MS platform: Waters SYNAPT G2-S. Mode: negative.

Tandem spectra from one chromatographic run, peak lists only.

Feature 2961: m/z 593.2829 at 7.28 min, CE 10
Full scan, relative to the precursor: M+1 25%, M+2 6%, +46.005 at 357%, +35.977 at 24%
medium (5 to 25%): 292.919, 101.060, 176.196, 286.817. strong (25 to 60%): 362.726, 450.972. very strong (over 60%): 491.217, 593.277, 509.230, 550.720.

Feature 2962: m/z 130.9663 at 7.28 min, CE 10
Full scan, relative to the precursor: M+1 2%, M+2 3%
very strong (over 60%): 83.518.

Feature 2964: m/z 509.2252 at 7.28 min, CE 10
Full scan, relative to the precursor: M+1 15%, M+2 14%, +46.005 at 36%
strong (25 to 60%): 313.727, 341.114, 316.793, 216.840. very strong (over 60%): 257.102, 509.230.

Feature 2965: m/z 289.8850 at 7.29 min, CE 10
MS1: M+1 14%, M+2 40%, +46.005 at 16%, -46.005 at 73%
very strong (over 60%): 85.216, 212.470.

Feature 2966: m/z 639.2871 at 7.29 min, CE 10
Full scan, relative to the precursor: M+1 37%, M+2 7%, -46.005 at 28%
medium (5 to 25%): 492.221, 144.079, 601.620, 595.277, 418.739, 143.036, 593.308, 551.765, 301.345, 544.651, 595.288, 373.953, 288.806, 623.695, 398.737, 444.682, 594.287. strong (25 to 60%): 593.276, 639.290, 509.214, 593.288, 323.094, 305.087, 158.066. very strong (over 60%): 509.225, 101.063.

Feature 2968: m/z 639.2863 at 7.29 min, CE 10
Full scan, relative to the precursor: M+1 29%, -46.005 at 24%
medium (5 to 25%): 554.599, 449.340, 575.699, 594.279, 462.065, 614.780, 480.994, 549.699, 155.965, 219.251, 528.712, 593.327, 536.410, 509.246, 593.289, 628.062, 83.867, 191.195, 399.399, 82.045, 82.068, 189.825, 510.251, 620.819, 340.235, 488.811, 532.956, 335.840, 349.907. strong (25 to 60%): 639.286, 226.784, 159.940, 407.157, 474.024, 593.275. very strong (over 60%): 509.223.

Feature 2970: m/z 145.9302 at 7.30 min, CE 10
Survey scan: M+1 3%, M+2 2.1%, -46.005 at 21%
strong (25 to 60%): 132.045. very strong (over 60%): 102.948.

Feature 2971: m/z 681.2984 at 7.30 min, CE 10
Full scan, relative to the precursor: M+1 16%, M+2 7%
strong (25 to 60%): 371.754. very strong (over 60%): 681.308, 509.218.

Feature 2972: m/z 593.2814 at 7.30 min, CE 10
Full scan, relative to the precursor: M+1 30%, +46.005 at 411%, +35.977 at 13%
strong (25 to 60%): 336.397, 418.825, 538.864. very strong (over 60%): 83.011, 491.214, 507.754, 425.756, 509.238, 347.168, 465.760, 546.796.

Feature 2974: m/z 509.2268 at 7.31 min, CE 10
medium (5 to 25%): 101.060, 440.904, 465.839, 281.756, 338.731. strong (25 to 60%): 306.914, 323.096, 174.954. very strong (over 60%): 425.161.

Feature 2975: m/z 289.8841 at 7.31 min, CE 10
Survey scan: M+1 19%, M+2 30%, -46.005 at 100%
very strong (over 60%): 207.856, 209.856.

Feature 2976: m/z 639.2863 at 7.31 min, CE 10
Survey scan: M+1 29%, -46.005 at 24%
weak (up to 5%): 101.062, 305.087, 287.953, 473.176, 344.712, 413.829, 511.222, 594.291, 427.905, 426.174, 427.173, 493.982, 509.249, 571.848, 594.270, 319.819, 335.652, 594.749, 526.309, 561.326, 324.099, 338.196. medium (5 to 25%): 425.166, 323.097, 593.270, 116.929, 510.222, 409.162, 594.305, 479.978, 407.154, 426.168, 375.049. strong (25 to 60%): 593.283, 509.222. very strong (over 60%): 639.287.

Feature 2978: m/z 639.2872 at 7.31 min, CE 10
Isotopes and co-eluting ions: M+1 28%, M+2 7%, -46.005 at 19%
medium (5 to 25%): 101.060, 425.167, 603.907, 594.287, 593.296, 161.045, 491.232, 509.272, 341.106, 426.167, 514.540, 563.718, 509.249, 389.146, 412.165, 63.050, 311.790, 323.100, 511.778, 341.133, 104.915, 241.834, 87.005, 346.767, 424.910, 435.098, 439.751, 566.861, 616.238, 101.965, 324.103, 338.407. strong (25 to 60%): 593.280, 509.214. very strong (over 60%): 639.291, 509.224.

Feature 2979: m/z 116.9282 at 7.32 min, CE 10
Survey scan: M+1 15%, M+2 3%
very strong (over 60%): 116.930, 99.923.

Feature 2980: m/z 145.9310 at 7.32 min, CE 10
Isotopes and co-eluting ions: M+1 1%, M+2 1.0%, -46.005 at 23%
strong (25 to 60%): 76.147. very strong (over 60%): 102.973.

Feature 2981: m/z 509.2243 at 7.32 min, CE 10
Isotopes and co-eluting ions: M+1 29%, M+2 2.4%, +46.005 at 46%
strong (25 to 60%): 435.064, 472.551, 387.129, 426.823, 339.856. very strong (over 60%): 305.920, 323.096, 143.068, 304.923, 448.753.

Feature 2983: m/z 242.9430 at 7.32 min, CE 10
strong (25 to 60%): 64.731, 95.212. very strong (over 60%): 207.859, 208.870, 174.955.

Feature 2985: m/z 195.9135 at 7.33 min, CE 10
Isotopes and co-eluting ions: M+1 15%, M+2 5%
very strong (over 60%): 130.992.

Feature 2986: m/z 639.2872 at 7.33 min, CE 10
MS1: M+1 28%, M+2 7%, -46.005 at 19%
weak (up to 5%): 317.126, 596.291, 305.085, 278.798, 380.972, 595.741, 511.246, 402.720, 443.698, 427.173, 510.249. medium (5 to 25%): 594.282, 510.227, 341.117, 101.060, 509.249, 491.212, 593.303, 425.161, 407.157, 341.107, 245.104, 594.309, 426.182, 113.022, 143.033, 485.858. strong (25 to 60%): 593.277, 593.290, 425.174, 323.101. very strong (over 60%): 639.286, 509.225.

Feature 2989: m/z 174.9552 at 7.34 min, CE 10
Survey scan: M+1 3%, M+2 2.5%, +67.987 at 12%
medium (5 to 25%): 63.113. very strong (over 60%): 130.971.

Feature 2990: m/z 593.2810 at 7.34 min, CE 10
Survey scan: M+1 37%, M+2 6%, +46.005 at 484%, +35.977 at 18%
medium (5 to 25%): 444.708, 479.804, 575.703, 323.094. strong (25 to 60%): 407.173, 593.287, 298.870, 425.167, 574.994. very strong (over 60%): 101.058, 407.148, 280.951.

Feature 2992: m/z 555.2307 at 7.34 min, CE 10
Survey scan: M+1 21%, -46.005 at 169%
strong (25 to 60%): 509.250, 251.923. very strong (over 60%): 101.063, 550.544, 398.088, 373.045, 441.809.

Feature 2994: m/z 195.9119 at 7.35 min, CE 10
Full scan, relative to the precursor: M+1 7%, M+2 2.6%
strong (25 to 60%): 99.925. very strong (over 60%): 114.936, 161.889.

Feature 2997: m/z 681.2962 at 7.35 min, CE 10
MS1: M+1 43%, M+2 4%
medium (5 to 25%): 110.914, 381.827, 357.367, 396.128, 635.290, 671.303, 181.026, 511.909, 625.580, 225.960, 356.289, 228.790, 211.912, 523.279, 601.201, 109.127, 125.970, 358.033, 423.931, 187.935, 505.286, 236.023, 361.337, 395.734, 534.636, 621.291, 442.146, 650.540. strong (25 to 60%): 209.049, 510.785, 343.985, 221.202, 281.084, 65.008, 612.364. very strong (over 60%): 681.300.

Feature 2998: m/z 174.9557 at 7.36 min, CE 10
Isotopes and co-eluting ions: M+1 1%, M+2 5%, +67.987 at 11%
strong (25 to 60%): 174.957. very strong (over 60%): 130.967, 84.960, 102.970.

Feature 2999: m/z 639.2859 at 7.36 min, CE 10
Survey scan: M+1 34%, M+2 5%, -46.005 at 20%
medium (5 to 25%): 161.050, 594.271, 509.218, 80.935. strong (25 to 60%): 593.286, 593.274, 305.079, 597.294. very strong (over 60%): 639.285, 425.160, 509.087.

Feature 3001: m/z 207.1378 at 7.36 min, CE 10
strong (25 to 60%): 161.935, 117.935. very strong (over 60%): 207.135.

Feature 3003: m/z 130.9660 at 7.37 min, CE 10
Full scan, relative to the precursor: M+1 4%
very strong (over 60%): 108.729.

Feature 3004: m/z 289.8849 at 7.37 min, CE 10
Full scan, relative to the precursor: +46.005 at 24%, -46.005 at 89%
medium (5 to 25%): 179.895, 209.878, 155.902, 208.872, 220.149. very strong (over 60%): 183.014.

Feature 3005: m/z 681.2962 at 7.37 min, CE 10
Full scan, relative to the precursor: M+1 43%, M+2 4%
medium (5 to 25%): 594.317, 302.785, 491.215, 637.297, 509.227, 635.287, 370.861, 593.270, 368.188. strong (25 to 60%): 509.219, 551.241, 415.786, 681.286, 513.711. very strong (over 60%): 681.301, 408.160, 461.337, 551.230, 341.107.

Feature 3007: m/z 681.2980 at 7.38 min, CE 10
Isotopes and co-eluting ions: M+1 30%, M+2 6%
medium (5 to 25%): 451.295, 546.642, 142.093, 381.782, 93.066, 98.889, 503.831, 193.183, 387.462, 86.938. strong (25 to 60%): 414.978, 84.960, 500.521, 225.008, 100.012, 189.009, 593.279, 618.413, 660.618, 68.936, 472.742, 528.853, 576.752, 276.161, 98.090, 265.727, 528.241, 208.965, 93.960, 587.420, 602.843, 633.374, 658.203. very strong (over 60%): 101.008, 681.289, 75.919.

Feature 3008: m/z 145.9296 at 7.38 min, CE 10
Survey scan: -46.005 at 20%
very strong (over 60%): 102.428.

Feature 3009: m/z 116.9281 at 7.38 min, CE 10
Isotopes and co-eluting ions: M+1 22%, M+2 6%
strong (25 to 60%): 99.924, 116.925. very strong (over 60%): 116.931.

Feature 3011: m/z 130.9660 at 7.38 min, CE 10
very strong (over 60%): 74.744.

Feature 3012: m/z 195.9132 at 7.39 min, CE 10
very strong (over 60%): 160.829.

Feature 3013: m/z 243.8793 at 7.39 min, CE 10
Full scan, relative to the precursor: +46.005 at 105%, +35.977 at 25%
strong (25 to 60%): 156.889. very strong (over 60%): 146.959, 179.143.

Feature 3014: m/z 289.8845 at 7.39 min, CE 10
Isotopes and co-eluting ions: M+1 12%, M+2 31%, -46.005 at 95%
very strong (over 60%): 245.875, 228.880, 228.886, 133.066, 205.123.

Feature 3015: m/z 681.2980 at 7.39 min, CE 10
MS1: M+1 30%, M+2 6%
medium (5 to 25%): 553.759. strong (25 to 60%): 637.622. very strong (over 60%): 681.290.

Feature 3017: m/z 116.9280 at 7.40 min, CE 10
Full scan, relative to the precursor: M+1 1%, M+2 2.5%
medium (5 to 25%): 100.992, 96.041, 103.108, 105.034, 96.867. strong (25 to 60%): 99.080, 92.984, 109.150. very strong (over 60%): 99.924, 116.926, 93.097, 95.084.

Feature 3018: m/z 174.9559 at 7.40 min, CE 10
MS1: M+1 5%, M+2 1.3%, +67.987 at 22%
strong (25 to 60%): 159.895, 174.954, 133.885. very strong (over 60%): 155.954, 130.967.
